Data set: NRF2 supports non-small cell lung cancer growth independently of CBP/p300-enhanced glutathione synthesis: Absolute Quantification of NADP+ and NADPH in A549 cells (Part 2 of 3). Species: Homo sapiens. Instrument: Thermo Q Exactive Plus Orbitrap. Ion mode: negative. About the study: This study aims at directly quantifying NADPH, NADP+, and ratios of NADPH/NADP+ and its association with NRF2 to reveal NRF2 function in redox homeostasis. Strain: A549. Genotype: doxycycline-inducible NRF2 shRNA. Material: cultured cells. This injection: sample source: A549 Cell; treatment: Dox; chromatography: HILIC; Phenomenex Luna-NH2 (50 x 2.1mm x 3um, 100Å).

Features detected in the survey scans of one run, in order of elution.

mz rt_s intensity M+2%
236.999 190 9.4e4 -
85.030 190 8.3e5 -
175.037 190 1.3e5 -
62.786 190 1.1e5 -
669.034 190 8.9e4 -
187.098 190 2.7e5 -
663.017 190 1.4e5 -
241.012 190 1.3e5 -
275.089 190 6.8e4 -
289.102 190 1.5e5 -
333.092 190 1.2e5 -
338.067 190 8.5e4 -
73.030 191 9.0e5 -
146.028 191 6.7e4 -
112.041 191 1.9e6 -
85.030 191 9.5e5 -
190.018 191 8.1e5 7
68.051 191 3.8e5 -
185.046 191 7.2e4 -
273.038 191 6.7e4 -
259.022 192 8.6e5 -
171.007 192 2.0e5 -
341.026 192 9.6e4 -
155.035 192 7.0e4 -
99.046 192 2.9e5 -
143.035 192 1.8e5 -
103.004 192 1.3e5 -
171.030 192 6.7e4 -
84.951 192 1.2e6 -
87.045 192 6.0e5 -
229.135 192 5.5e5 -
256.919 192 1.3e5 -
307.112 193 1.8e6 5
141.012 193 3.5e5 -
351.102 193 2.7e5 -
373.084 193 1.0e5 -
201.113 193 7.1e4 -
101.025 193 1.5e6 -
274.130 193 1.5e5 -
157.051 193 1.4e5 -
155.947 193 1.6e6 -
175.043 193 1.3e6 -
234.976 193 1.9e5 -
526.166 193 1.0e5 -
94.981 194 1.1e6 -
73.030 194 5.3e5 -
157.014 194 7.0e4 -
184.002 194 9.6e4 -
212.130 194 8.0e4 -
309.171 194 9.0e4 -
276.931 195 2.1e5 -
194.928 195 2.1e5 -
256.119 195 1.9e5 -
79.958 195 1.7e5 -
174.962 195 1.6e5 -
152.918 195 1.1e5 -
172.950 195 7.8e4 -
132.982 195 4.1e5 -
98.956 195 3.1e5 -
178.963 195 2.3e5 -
254.950 195 1.8e5 -
118.942 195 1.7e5 -
200.946 195 1.6e5 -
282.949 195 6.8e4 -
258.922 196 8.1e4 -
611.146 196 7.6e5 10
84.951 196 7.2e5 -
633.128 196 1.6e5 14
154.941 196 1.2e5 -
306.067 196 7.2e4 -
304.061 196 7.0e4 -
142.021 197 1.9e6 -
175.043 197 1.2e6 -
305.069 197 8.4e5 -
272.089 197 1.3e5 -
171.067 197 1.6e5 -
172.951 197 9.2e4 -
61.989 197 1.9e6 -
73.030 197 5.1e5 -
141.012 197 3.3e5 -
96.970 198 3.5e5 -
156.944 199 1.2e6 -
78.959 199 6.4e5 -
132.982 199 3.9e5 -
214.915 199 9.5e4 -
155.947 199 1.7e6 2
310.957 199 1.0e5 -
293.891 199 9.1e4 -
336.899 199 8.4e4 -
78.959 200 2.0e6 -
233.924 200 5.0e5 -
292.892 200 4.8e5 -
132.982 200 4.2e5 -
234.922 200 3.2e5 -
370.869 200 1.2e5 -
294.889 200 7.3e4 -
310.902 200 2.7e5 -
94.981 200 1.1e6 -
135.971 200 1.9e5 -
84.951 201 8.8e5 -
172.966 201 7.0e4 -
155.947 201 1.6e6 -
173.958 201 1.2e6 -
292.946 201 4.0e5 -
142.021 202 1.9e6 -
174.955 202 7.4e5 -
141.012 202 3.4e5 -
76.970 202 3.3e5 -
116.929 202 2.4e5 -
364.961 202 8.7e4 -
99.926 202 7.8e4 -
440.948 202 1.3e5 -
316.532 202 7.7e4 -
240.871 202 6.8e4 -
65.015 202 1.8e5 -
282.958 202 1.7e5 -
223.025 203 7.6e4 -
101.025 203 1.8e6 -
121.030 203 7.1e5 -
208.935 203 4.6e5 -
272.884 203 2.2e5 -
210.932 203 1.8e5 -
286.912 203 1.1e5 -
334.897 203 6.9e4 -
418.881 203 6.8e4 -
194.906 203 1.1e6 -
133.015 203 9.6e5 -
179.035 203 4.7e5 -
195.051 203 2.5e5 -
147.030 203 2.0e5 -
207.030 203 2.0e5 -
195.906 203 1.6e5 -
179.056 203 1.4e5 -
195.030 203 1.4e5 -
193.014 203 1.3e5 -
193.050 203 1.1e5 -
176.896 203 1.1e5 -
318.980 203 9.6e4 -
221.046 203 7.2e4 -
312.891 204 1.8e6 -
294.881 204 1.7e6 -
330.902 204 1.4e6 10
112.938 204 1.0e6 -
94.981 204 9.6e5 -
348.913 204 6.0e5 -
390.869 204 5.6e5 -
372.858 204 4.5e5 -
236.910 204 4.1e5 -
408.879 204 3.7e5 -
270.935 204 3.4e5 -
313.891 204 2.7e5 -
378.098 204 2.5e5 -
346.056 204 2.4e5 -
295.880 204 2.3e5 -
426.890 204 2.3e5 -
486.857 204 1.5e5 -
88.988 204 1.4e5 -
135.046 204 1.2e5 -
468.846 204 1.1e5 -
167.002 204 1.0e5 -
260.893 204 9.0e4 -
265.083 204 8.3e4 -
412.873 204 7.9e4 -
144.046 204 7.7e4 -
163.025 204 7.2e4 -
200.987 204 1.6e6 -
235.913 204 6.4e5 -
156.937 204 4.8e5 -
253.924 204 2.7e5 -
261.008 204 1.5e5 -
216.903 204 8.5e4 -
274.873 204 2.4e5 -
350.901 204 2.3e5 -
284.948 204 1.7e5 -
316.877 204 1.4e5 -
238.907 204 1.1e5 -
228.921 204 8.9e4 -
61.020 204 8.3e4 -
242.991 204 8.0e4 -
291.084 204 7.6e4 -
260.976 205 6.7e5 -
80.963 205 6.7e5 -
155.002 205 2.6e5 -
451.026 205 2.2e5 -
255.913 205 2.0e5 -
412.857 205 8.0e4 -
78.957 205 7.7e5 -
246.960 205 9.7e4 -
395.846 205 8.2e4 -
61.020 205 6.6e4 -
78.957 206 8.0e5 -
298.963 206 1.3e5 -
588.076 206 6.6e4 -
78.956 206 2.4e5 -
114.933 206 1.6e5 -
78.955 206 1.5e5 -
316.869 206 1.1e5 -
604.071 206 8.8e4 -
652.801 206 8.3e4 -
112.938 206 1.8e6 -
